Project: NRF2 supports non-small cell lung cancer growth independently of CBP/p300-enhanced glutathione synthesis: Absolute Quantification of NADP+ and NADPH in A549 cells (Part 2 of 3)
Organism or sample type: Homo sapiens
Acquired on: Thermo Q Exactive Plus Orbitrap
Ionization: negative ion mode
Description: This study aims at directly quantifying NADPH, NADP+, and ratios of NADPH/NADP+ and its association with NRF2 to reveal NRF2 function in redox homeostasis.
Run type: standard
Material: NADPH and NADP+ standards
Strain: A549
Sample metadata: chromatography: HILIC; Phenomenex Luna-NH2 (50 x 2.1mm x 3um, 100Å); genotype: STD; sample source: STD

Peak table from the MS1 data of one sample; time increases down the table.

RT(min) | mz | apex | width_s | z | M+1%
1.09 | 216.973 | 3.0e4 | 3 | - | -
1.09 | 165.056 | 2.8e4 | 2 | - | -
1.09 | 73.030 | 4.4e5 | 2 | - | -
1.09 | 263.013 | 1.4e5 | 25 | - | -
1.09 | 187.101 | 3.3e4 | 7 | - | -
1.09 | 241.171 | 3.0e4 | 18 | - | -
1.09 | 143.071 | 2.7e4 | 3 | - | -
1.09 | 203.030 | 2.7e4 | 2 | - | -
1.10 | 265.148 | 5.1e4 | 6 | - | -
1.10 | 219.175 | 4.1e4 | 22 | - | -
1.10 | 89.015 | 3.0e4 | 11 | - | -
1.11 | 149.024 | 3.0e4 | 4 | - | -
1.11 | 136.937 | 5.0e5 | 25 | - | -
1.11 | 213.056 | 2.4e5 | 10 | 1 | 19
1.11 | 492.991 | 7.9e4 | 21 | - | -
1.11 | 78.966 | 4.6e4 | 6 | - | -
1.11 | 336.898 | 3.0e4 | 11 | - | -
1.11 | 671.933 | 3.0e4 | 2 | - | -
1.11 | 674.942 | 2.7e4 | 5 | - | -
1.12 | 94.981 | 9.3e5 | 6 | - | -
1.12 | 254.961 | 1.6e5 | 12 | - | -
1.12 | 242.980 | 6.8e4 | 8 | - | -
1.12 | 176.929 | 6.6e4 | 11 | - | -
1.12 | 137.937 | 6.0e4 | 9 | - | -
1.12 | 98.972 | 4.8e4 | 7 | - | -
1.12 | 94.030 | 4.3e4 | 24 | - | -
1.12 | 585.008 | 4.0e4 | 9 | - | -
1.12 | 174.059 | 3.5e4 | 16 | - | -
1.12 | 294.179 | 3.3e4 | 8 | - | -
1.12 | 221.002 | 3.0e4 | 5 | - | -
1.12 | 107.025 | 3.0e4 | 3 | - | -
1.12 | 149.046 | 3.0e4 | 4 | - | -
1.12 | 71.040 | 2.9e4 | 3 | - | -
1.12 | 113.023 | 3.1e4 | 8 | - | -
1.12 | 66.011 | 2.9e4 | 9 | - | -
1.13 | 204.971 | 7.6e4 | 12 | - | -
1.13 | 141.983 | 6.5e4 | 8 | - | -
1.13 | 269.249 | 4.3e4 | 4 | - | -
1.13 | 159.093 | 3.4e4 | 28 | - | -
1.13 | 290.971 | 3.2e4 | 2 | - | -
1.13 | 662.907 | 3.1e4 | 3 | - | -
1.13 | 202.135 | 2.9e4 | 8 | - | -
1.13 | 194.940 | 2.7e4 | 6 | - | -
1.13 | 285.994 | 8.3e4 | 6 | - | -
1.13 | 344.999 | 2.8e4 | 5 | - | -
1.14 | 141.013 | 2.0e5 | 2 | - | -
1.14 | 177.963 | 9.5e4 | 46 | - | -
1.14 | 95.980 | 6.0e4 | 24 | - | -
1.14 | 252.970 | 3.7e4 | 12 | - | -
1.14 | 330.947 | 3.3e4 | 28 | - | -
1.14 | 187.018 | 3.1e4 | 15 | - | -
1.14 | 665.916 | 2.8e4 | 3 | - | -
1.15 | 112.986 | 7.1e5 | 4 | - | -
1.15 | 360.977 | 4.1e5 | 7 | 1 | 10
1.15 | 209.004 | 3.4e5 | 12 | - | -
1.15 | 254.166 | 4.8e4 | 23 | - | -
1.15 | 318.966 | 4.5e4 | 5 | - | -
1.15 | 288.983 | 2.7e4 | 5 | - | -
1.15 | 284.991 | 1.0e6 | 8 | - | -
1.15 | 172.082 | 5.3e5 | 11 | - | -
1.15 | 293.176 | 1.2e5 | 45 | - | -
1.15 | 339.200 | 1.0e5 | 46 | - | -
1.15 | 98.949 | 6.5e4 | 41 | - | -
1.15 | 215.132 | 6.4e4 | 12 | - | -
1.15 | 269.013 | 3.7e4 | 7 | - | -
1.15 | 252.151 | 3.4e4 | 10 | - | -
1.15 | 276.931 | 2.7e4 | 18 | - | -
1.16 | 189.008 | 7.4e4 | 8 | - | -
1.16 | 164.002 | 6.6e4 | 44 | - | -
1.16 | 214.146 | 3.6e4 | 6 | - | -
1.16 | 272.089 | 3.5e4 | 9 | - | -
1.16 | 155.947 | 7.1e5 | 3 | - | -
1.16 | 142.996 | 8.5e4 | 25 | - | -
1.16 | 574.993 | 4.6e4 | 7 | - | -
1.16 | 251.980 | 3.0e4 | 11 | - | -
1.17 | 157.060 | 8.1e5 | 63 | - | -
1.17 | 169.978 | 1.7e5 | 21 | - | -
1.17 | 204.984 | 8.6e4 | 8 | - | -
1.17 | 236.166 | 3.4e4 | 28 | - | -
1.18 | 76.970 | 3.1e5 | 4 | - | -
1.18 | 202.995 | 7.6e4 | 7 | - | -
1.18 | 126.997 | 5.7e4 | 5 | - | -
1.18 | 172.950 | 3.8e4 | 4 | - | -
1.18 | 210.977 | 3.5e4 | 6 | - | -
1.18 | 167.035 | 3.0e4 | 3 | - | -
1.18 | 126.997 | 5.8e4 | 3 | - | -
1.18 | 172.966 | 2.7e4 | 9 | - | -
1.19 | 172.072 | 6.4e4 | 10 | - | -
1.19 | 127.007 | 4.7e4 | 5 | - | -
1.20 | 172.067 | 6.3e4 | 9 | - | -
1.20 | 160.977 | 8.0e5 | 9 | - | -
1.20 | 188.980 | 3.8e4 | 2 | - | -
1.20 | 347.965 | 2.8e4 | 6 | - | -
1.21 | 155.947 | 6.7e5 | 2 | - | -
1.21 | 248.978 | 7.5e4 | 14 | - | -
1.21 | 137.967 | 7.3e4 | 51 | - | -
1.21 | 248.997 | 5.7e4 | 27 | - | -
1.21 | 179.035 | 5.1e4 | 25 | - | -
1.21 | 188.963 | 4.6e4 | 1 | - | -
1.21 | 228.964 | 3.0e4 | 16 | - | -
